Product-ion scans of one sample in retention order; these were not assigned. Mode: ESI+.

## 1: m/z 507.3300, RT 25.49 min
381.1877 100%
421.2188 93%
243.1202 35%
284.0656 22%
422.2224 20%
382.1892 18%
389.7978 16%
259.1137 10%
507.3275 10%
448.7349 10%
155.0675 10%
329.6821 9%
373.4467 9%
335.1694 8%
199.0934 8%
418.6714 7%
287.1457 7%
220.1968 7%
257.3194 7%
171.0625 6%
159.9052 6%
235.8931 6%

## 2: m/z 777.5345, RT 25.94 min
735.4846 100%
736.4878 39%
284.0660 6%
737.4934 6%
389.7753 4%
646.2494 3%
472.6701 2%
389.7406 2%
389.7942 2%

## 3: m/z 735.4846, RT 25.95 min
735.4840 100%
284.0660 21%
677.4409 21%
646.2658 16%
389.7875 12%
329.7270 11%
472.6772 9%
563.3754 8%
583.9443 8%
537.8047 7%
257.3152 7%
678.4429 7%
321.9951 7%
336.0832 6%
418.6990 6%
679.4432 6%
282.0038 6%
524.7045 6%
524.5798 6%
276.1513 6%
534.8835 6%
377.1749 6%

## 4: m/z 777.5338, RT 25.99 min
735.4837 100%
736.4875 37%
737.4907 5%
284.0659 5%
389.7936 3%
646.3002 3%
472.6706 2%
389.8155 2%

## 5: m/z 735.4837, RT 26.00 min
735.4838 100%
284.0659 20%
677.4407 14%
646.2903 14%
389.7981 11%
389.8256 8%
448.8195 8%
447.2918 6%
418.6932 6%
617.3629 6%
563.3743 6%
600.3218 6%
389.7242 5%
593.5244 5%
388.2047 5%
709.5311 5%
470.0729 5%
444.7425 5%
394.0405 5%
554.8840 5%
667.4139 5%
381.2635 5%

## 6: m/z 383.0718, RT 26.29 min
172.1155 100%
284.0659 25%
234.0370 19%
116.0531 16%
325.9990 15%
257.2252 11%
329.6861 11%
354.0313 10%
252.0477 10%
140.1432 9%
257.3142 9%
325.0137 8%
329.2974 8%
173.1196 8%
250.0089 8%
257.3048 7%
310.9192 7%
166.1377 7%
278.7444 7%
262.1740 7%
283.0288 7%
309.7617 7%

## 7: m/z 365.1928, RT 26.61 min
309.1302 100%
284.0661 14%
310.1329 12%
329.6987 6%
249.9961 5%
178.8938 4%
282.1342 4%
257.2964 4%
288.9826 4%
271.9826 4%
186.1992 4%
112.9479 4%
318.8133 3%
207.9332 3%
227.9026 3%
308.0537 3%
238.0593 3%
356.1115 3%
107.9782 3%
316.9400 3%
189.1475 3%
94.0874 3%

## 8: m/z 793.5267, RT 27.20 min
793.5263 100%
284.0665 16%
735.4864 15%
646.1408 12%
621.4164 9%
472.6865 8%
389.8132 8%
329.6646 7%
418.7158 7%
772.2768 6%
782.7194 6%
783.9910 5%
434.0696 5%
563.8505 5%
613.0782 4%
721.2521 4%
237.7706 4%

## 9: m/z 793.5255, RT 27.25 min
793.5250 100%
284.0649 19%
735.4854 16%
389.7881 14%
646.0881 11%
448.6735 10%
561.3622 7%
537.7407 7%
418.6578 7%
373.4297 7%
411.8645 7%
228.1735 7%
499.8618 7%
549.5488 6%
583.9898 6%
646.1324 6%
267.8285 6%
437.4609 6%
469.7891 6%
229.9880 6%
249.1107 5%
614.7187 5%

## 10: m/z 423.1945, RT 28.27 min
279.1743 100%
133.0650 40%
301.1562 19%
280.1773 16%
284.0654 15%
389.8015 7%
125.8988 6%
373.4205 6%
143.8631 5%
239.9771 5%
319.1677 4%
119.9361 4%
410.3529 4%
187.0781 4%
198.8806 4%
196.0059 4%
178.0381 3%

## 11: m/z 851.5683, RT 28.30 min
851.5675 100%
284.0667 20%
646.1348 13%
257.3202 11%
793.5211 11%
257.2812 10%
389.7988 10%
329.6616 8%
373.4191 8%
257.3029 8%
715.8973 8%
389.7620 7%
722.5616 7%
427.0674 6%
241.1670 6%
698.6766 6%
794.5187 6%
428.9542 6%
845.2219 6%
249.9737 6%
780.9223 6%
648.3229 6%

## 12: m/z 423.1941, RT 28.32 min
279.1742 100%
133.0650 40%
301.1565 21%
280.1774 16%
284.0657 6%
389.8242 5%
389.8080 4%
257.1982 4%
329.6607 3%
319.1663 3%
335.1301 3%
274.3372 3%
134.0683 3%
117.9432 3%
306.9035 3%
257.2473 3%
257.2964 2%
242.8568 2%
186.1894 2%
192.9769 2%
285.3339 2%
273.0698 2%

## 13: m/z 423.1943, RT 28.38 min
279.1742 100%
133.0650 47%
280.1778 19%
301.1562 18%
284.0666 11%
319.1665 6%
389.8058 5%
418.7144 4%
335.2079 4%
389.8265 4%
389.7917 4%
135.8926 4%
250.0201 4%
121.0097 4%
377.1956 4%
302.1569 4%
257.2530 3%
341.7341 3%
337.6949 3%
185.7774 3%
342.7739 3%
389.8774 3%

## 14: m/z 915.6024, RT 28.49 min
753.5477 100%
754.5502 44%
284.0657 10%
389.8061 8%
646.1624 6%
472.6720 4%
448.7284 4%
461.8968 3%
526.0054 3%
552.4287 3%
890.9553 3%
257.1998 3%
329.6776 3%
537.7953 3%
339.2544 3%
269.0548 3%
645.4645 3%
645.0069 2%
257.1917 2%
389.7794 2%

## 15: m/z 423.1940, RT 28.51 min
279.1741 100%
133.0650 44%
365.1936 26%
284.0667 23%
280.1774 17%
389.7807 15%
301.1567 13%
288.9212 11%
329.6711 10%
418.7240 9%
250.0253 9%
143.9269 7%
308.0072 7%
283.7755 7%
150.8156 7%
361.8247 7%
269.7068 6%
132.9401 6%
125.9221 6%
174.9193 6%
290.9954 6%
125.8845 6%

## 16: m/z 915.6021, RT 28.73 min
753.5479 100%
754.5516 43%
755.5554 10%
284.0670 6%
646.1754 4%
389.8285 4%
537.7739 3%
418.6834 3%
448.7322 3%
335.1773 2%
840.4417 2%
389.8028 2%
809.6162 2%
867.4605 2%
257.2379 2%
825.3593 2%
585.9306 2%
571.3102 2%
338.8706 2%

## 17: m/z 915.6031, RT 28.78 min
753.5482 100%
754.5517 48%
755.5531 11%
284.0666 7%
389.7991 5%
646.1814 4%
571.3140 3%
418.7050 3%
257.3210 3%
472.6764 2%
894.5267 2%

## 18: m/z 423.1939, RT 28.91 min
301.1567 100%
279.1748 31%
302.1603 12%
319.1675 10%
280.1783 5%
284.0663 5%
173.0968 3%
418.6607 3%
342.1832 3%
389.8010 3%
329.7066 2%

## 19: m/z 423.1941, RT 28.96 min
301.1568 100%
279.1746 36%
319.1675 12%
302.1600 11%
284.0662 9%
389.8270 5%
280.1783 5%
418.6671 4%
389.7563 3%
257.2852 3%
389.8463 3%
249.9828 3%
217.1184 3%
404.8430 3%
283.8731 3%
328.3875 3%
258.1086 3%
255.2301 3%
389.7877 3%
237.9878 3%
389.7807 3%
259.7643 3%

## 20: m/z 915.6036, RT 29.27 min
753.5472 100%
754.5507 44%
755.5543 12%
284.0672 3%
571.3073 3%
646.1188 2%

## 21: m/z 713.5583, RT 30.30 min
369.2641 100%
327.2898 37%
435.3121 11%
355.2847 11%
551.5036 10%
325.2748 10%
284.0671 9%
453.3216 8%
411.3103 6%
299.2589 6%
621.5070 5%
472.6744 5%
389.8117 4%
389.7643 4%
646.1320 4%
646.1683 4%
448.6994 4%
327.2549 3%
418.7036 3%
677.5302 3%
397.2946 3%
457.1118 3%

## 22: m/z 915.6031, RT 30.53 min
753.5490 100%
754.5523 45%
755.5549 11%
571.3099 3%

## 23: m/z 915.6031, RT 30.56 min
753.5493 100%
754.5527 45%
755.5560 11%
571.3088 3%

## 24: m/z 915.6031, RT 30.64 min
753.5491 100%
754.5526 44%
755.5557 10%
571.3108 2%

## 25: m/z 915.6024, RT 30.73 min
753.5491 100%
754.5525 75%
755.5551 19%
756.5558 3%
571.3099 3%

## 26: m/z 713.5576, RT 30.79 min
369.2640 100%
327.2900 40%
355.2846 12%
435.3113 12%
551.5048 10%
453.3216 8%
325.2741 8%
299.2591 7%
284.0668 6%
411.3103 5%
389.7991 5%
621.5117 4%
397.2965 3%
646.0334 3%
471.3333 3%
443.3036 2%
369.2968 2%

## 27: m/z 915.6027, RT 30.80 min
753.5493 100%
754.5526 76%
755.5554 20%
756.5546 4%
571.3090 3%

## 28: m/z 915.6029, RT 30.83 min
753.5491 100%
754.5524 58%
755.5554 14%
571.3090 3%
756.5597 2%

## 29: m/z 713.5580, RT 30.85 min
369.2642 100%
327.2899 41%
355.2851 13%
435.3113 11%
551.5046 10%
325.2745 10%
453.3213 9%
411.3111 6%
299.2590 5%
284.0672 5%
621.5095 5%
389.8030 4%
646.0446 4%
471.3323 3%
443.3028 2%
397.2940 2%
257.2585 2%

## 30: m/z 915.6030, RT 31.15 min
753.5496 100%
754.5530 43%
755.5569 10%
571.3106 2%

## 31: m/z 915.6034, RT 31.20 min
753.5496 100%
754.5529 43%
755.5564 10%
571.3094 3%

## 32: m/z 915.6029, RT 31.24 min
753.5494 100%
754.5527 44%
755.5563 11%
571.3098 3%

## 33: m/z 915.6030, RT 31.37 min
753.5496 100%
754.5529 57%
755.5555 14%
756.5594 3%
571.3104 2%

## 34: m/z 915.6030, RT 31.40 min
753.5495 100%
754.5529 55%
755.5548 14%
756.5564 2%
571.3095 2%

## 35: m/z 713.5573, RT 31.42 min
369.2644 100%
327.2902 34%
355.2852 14%
435.3113 12%
551.5032 9%
325.2738 8%
299.2586 7%
284.0669 6%
453.3232 6%
621.5103 5%
646.0933 5%
411.3114 5%
389.8140 4%
418.6799 3%
397.2947 3%
655.1165 2%
257.2814 2%
659.2952 2%
389.8593 2%
411.7516 2%

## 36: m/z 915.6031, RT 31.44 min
753.5495 100%
754.5528 49%
755.5556 12%
571.3098 2%

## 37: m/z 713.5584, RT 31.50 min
369.2643 100%
327.2901 43%
551.5036 12%
435.3120 12%
355.2856 12%
453.3214 11%
284.0663 9%
325.2744 8%
299.2594 7%
646.0520 5%
397.2978 5%
389.7926 5%
411.3121 5%
621.5081 4%
418.7284 3%
389.8179 3%
327.2538 3%
257.2971 3%
641.5054 3%
433.2908 2%
632.1876 2%
233.0313 2%

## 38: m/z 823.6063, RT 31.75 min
639.4968 100%
541.3515 52%
640.5007 35%
527.3715 34%
542.3547 16%
319.2250 14%
284.0667 11%
389.7960 9%
528.3737 9%
646.1230 5%
472.6853 5%
418.7115 4%
389.9031 4%
532.5293 4%
477.1890 4%
544.3580 4%
677.5083 4%
251.9201 3%
537.8088 3%
258.0138 3%
441.7714 3%
737.6357 3%

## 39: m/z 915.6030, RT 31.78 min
753.5490 100%
754.5528 44%
755.5547 10%
658.5100 2%
571.3097 2%

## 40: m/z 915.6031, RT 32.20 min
753.5495 100%
754.5527 42%
657.5074 23%
633.5082 11%
631.4923 9%
658.5101 8%
659.5203 6%
634.5125 4%
337.2358 4%
339.2516 4%
632.4947 4%
284.0667 4%
660.5245 3%
389.7973 2%
389.8237 2%

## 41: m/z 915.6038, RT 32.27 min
753.5495 100%
754.5528 43%
657.5074 36%
633.5079 21%
658.5108 17%
631.4913 14%
659.5219 12%
339.2509 9%
337.2359 8%
634.5115 8%
284.0669 5%
632.4953 5%
469.3299 4%
660.5264 4%
389.8173 4%
646.1400 3%
329.6666 3%
373.4478 2%
448.7088 2%
635.4677 2%

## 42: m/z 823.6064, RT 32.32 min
639.4968 100%
541.3508 54%
527.3714 36%
640.4997 32%
319.2253 17%
542.3549 14%
284.0666 10%
528.3763 7%
646.1285 6%
389.8156 6%
809.5834 4%
257.2725 4%
257.2625 4%
472.6873 4%
418.7137 3%
448.7043 3%
500.8375 3%
250.0171 3%
402.1939 3%
804.3381 3%
466.5682 3%
557.6973 3%

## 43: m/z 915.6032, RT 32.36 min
753.5494 100%
754.5529 44%
657.5076 20%
633.5073 8%
658.5103 7%
631.4891 6%
284.0672 6%
339.2518 4%
337.2350 4%
389.8020 4%
634.5115 3%
659.5186 3%
469.3290 3%
632.4975 3%
329.6751 3%
472.6856 3%
809.5838 2%
646.1605 2%
389.8413 2%

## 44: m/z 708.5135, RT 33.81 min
663.4543 100%
607.3921 25%
284.0668 5%
646.0325 3%
389.8350 3%

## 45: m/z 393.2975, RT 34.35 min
281.1718 100%
149.0233 89%
150.0266 48%
167.0335 22%
284.0652 19%
280.1615 18%
282.1747 15%
389.8185 15%
168.0370 12%
257.2580 6%
217.8585 6%
389.7695 6%
144.0651 6%
127.8731 6%
96.0213 6%
323.2439 5%
291.3177 5%
169.8339 5%
158.1584 5%
260.0559 5%
341.1216 5%
198.8181 5%

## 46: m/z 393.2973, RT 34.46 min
281.1717 100%
149.0233 11%
284.0657 11%
389.8071 6%
282.1750 5%
257.2512 4%
389.7606 4%
257.3097 4%
393.2935 4%
167.0335 3%
389.9119 3%
308.2770 3%
221.1579 3%
170.2133 3%
257.2643 3%
306.6642 3%
114.9062 3%
135.0291 3%
348.7744 3%
99.9756 3%
289.2931 3%
197.0564 3%

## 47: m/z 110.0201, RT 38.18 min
110.0200 100%
87.0041 15%
99.0137 12%
89.9628 10%
108.0192 9%
73.9536 7%
69.8918 7%
57.0452 7%
86.0334 7%
71.1016 6%
85.0146 6%

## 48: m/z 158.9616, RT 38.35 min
97.0077 100%
125.0026 92%
106.9920 50%
128.9508 32%
78.9972 23%
146.9613 20%
88.9685 15%
148.0186 12%
55.9345 10%
120.0240 8%
70.9580 7%
89.9638 6%
130.0078 6%
90.9477 5%
127.1688 4%
107.1394 4%
103.1361 4%
112.8793 4%
118.1377 4%
95.0804 4%
102.0366 3%

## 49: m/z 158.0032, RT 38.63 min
97.0077 100%
125.0026 92%
106.9921 49%
78.9972 16%
148.0186 14%
128.9509 8%
120.0239 8%
158.0032 7%
130.0082 7%
125.9119 4%
71.0162 4%
114.1398 3%
71.8959 3%
111.0014 3%
87.9398 3%
67.9394 3%
95.9939 3%
80.0793 3%
65.0139 3%

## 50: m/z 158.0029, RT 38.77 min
97.0077 100%
125.0025 97%
106.9920 55%
78.9971 16%
148.0184 14%
120.0238 9%
158.0030 8%
130.0077 6%
128.9507 6%
89.9645 5%
89.9022 4%
88.9684 3%
90.1189 3%
55.9761 3%
55.9347 3%
92.8993 3%
138.8974 3%
128.9015 3%
147.1518 3%
131.1561 3%
131.9372 3%
60.0436 3%

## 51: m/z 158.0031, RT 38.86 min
125.0026 100%
97.0077 95%
106.9921 44%
78.9972 18%
148.0184 13%
130.0077 9%
120.0241 8%
158.0025 8%
89.9654 6%
116.1024 3%
138.8552 3%
130.0571 3%
125.9062 3%
55.8935 3%
155.8663 3%
64.9051 3%
128.0829 3%
63.9743 3%

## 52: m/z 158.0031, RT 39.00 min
97.0077 100%
125.0025 94%
106.9920 40%
78.9970 17%
148.0183 12%
130.0084 9%
120.0232 9%
158.0024 7%
89.9635 6%
128.9512 6%
143.0207 4%
71.0165 4%
55.8914 4%
143.8679 3%
110.9915 3%
143.0578 3%
59.0302 3%
64.0932 3%

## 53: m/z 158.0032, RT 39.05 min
125.0025 100%
97.0077 99%
106.9920 47%
78.9972 17%
148.0185 12%
130.0079 9%
120.0235 8%
158.0026 8%
89.9622 6%
133.9689 4%
68.0863 4%
63.9364 4%
91.9625 3%
110.1305 3%
55.8933 3%
144.8414 3%
106.1212 3%

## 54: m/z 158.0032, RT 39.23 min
97.0077 100%
125.0025 98%
106.9920 47%
78.9971 14%
148.0187 10%
130.0079 9%
120.0238 7%
128.9508 6%
89.9648 5%
85.0411 5%
72.9370 4%
143.8911 4%
102.1184 4%
96.8780 4%
55.8999 4%
102.9227 3%
156.0608 3%
98.9657 3%
131.0598 3%
115.9168 3%
50.0361 3%
57.9696 3%

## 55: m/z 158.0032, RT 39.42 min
97.0077 100%
125.0026 94%
106.9920 45%
78.9972 17%
120.0234 12%
148.0186 11%
158.0027 7%
130.0078 6%
89.9627 6%
143.8757 5%
121.0647 4%
129.9189 4%

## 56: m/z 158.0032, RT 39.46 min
97.0077 100%
125.0026 81%
106.9920 47%
78.9971 18%
120.0238 11%
148.0187 8%
130.0078 7%
71.0165 7%
99.9863 5%
128.9513 5%
72.9376 4%
123.0734 3%
67.0255 3%

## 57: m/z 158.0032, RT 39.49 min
97.0076 100%
125.0025 86%
106.9920 35%
78.9970 13%
148.0186 11%
120.0234 8%
125.9146 5%
89.9624 5%
130.0079 5%
128.9502 4%
63.0108 3%
101.8820 3%
75.8925 3%
64.0931 3%
130.0009 3%

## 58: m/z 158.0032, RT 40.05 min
125.0025 100%
97.0076 98%
106.9919 50%
78.9969 14%
148.0186 11%
120.0234 8%
89.9573 8%
55.9343 6%
125.9203 5%
158.0026 5%
143.0112 5%
53.9092 5%
97.0731 4%
62.9312 4%
51.9026 4%
102.8767 4%
72.9244 4%

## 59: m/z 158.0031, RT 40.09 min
97.0077 100%
125.0025 77%
106.9920 33%
78.9971 12%
148.0186 8%
130.0080 6%
120.0238 6%
128.9509 6%
111.1112 5%
89.9573 5%
88.0172 5%
72.9356 4%
51.0037 4%
144.8626 4%
105.8952 4%
58.0114 4%
144.1551 3%
144.1528 3%

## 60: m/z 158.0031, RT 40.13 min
97.0077 100%
125.0026 78%
106.9920 38%
78.9971 17%
130.0075 8%
89.9570 8%
120.0236 7%
128.9509 6%
92.0231 5%
68.0333 5%
58.0644 5%
120.0558 5%
68.9263 5%
112.9625 4%
71.9180 4%
93.8728 4%

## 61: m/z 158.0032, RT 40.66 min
97.0077 100%
125.0026 89%
106.9920 40%
78.9972 18%
130.0079 9%
148.0179 7%
120.0229 7%
89.9558 6%
121.9778 6%
50.0617 5%
62.0882 5%
106.9184 5%
55.8920 5%
63.9062 5%
100.9203 4%
59.9719 4%
99.1084 4%

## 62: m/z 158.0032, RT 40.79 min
97.0077 100%
125.0026 94%
106.9921 44%
78.9973 16%
89.9552 11%
148.0186 10%
130.0080 8%
87.0412 7%
77.0707 6%
101.9325 6%
124.9731 6%
144.9610 6%
72.0152 6%
55.9014 6%
106.9407 5%
130.9634 5%
59.9660 5%
73.0252 5%

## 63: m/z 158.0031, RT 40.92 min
97.0076 100%
125.0026 92%
106.9920 40%
78.9971 14%
89.9568 9%
115.1208 8%
148.8090 7%
148.0178 7%
128.9499 7%
143.8700 7%
127.0148 7%
125.9049 7%
138.1198 6%
90.1150 6%
118.8854 5%
158.0021 5%
94.9317 5%
101.1083 5%
120.9405 5%
126.8880 5%
64.9722 5%
122.9917 5%

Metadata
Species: Microbacterium testaceum
Preparation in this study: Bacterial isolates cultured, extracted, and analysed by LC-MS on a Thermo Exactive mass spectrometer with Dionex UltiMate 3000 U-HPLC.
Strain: KRD174
Project: Awakening ancient polar Actinobacteria: diversity, evolution and specialized metabolite potential
MassIVE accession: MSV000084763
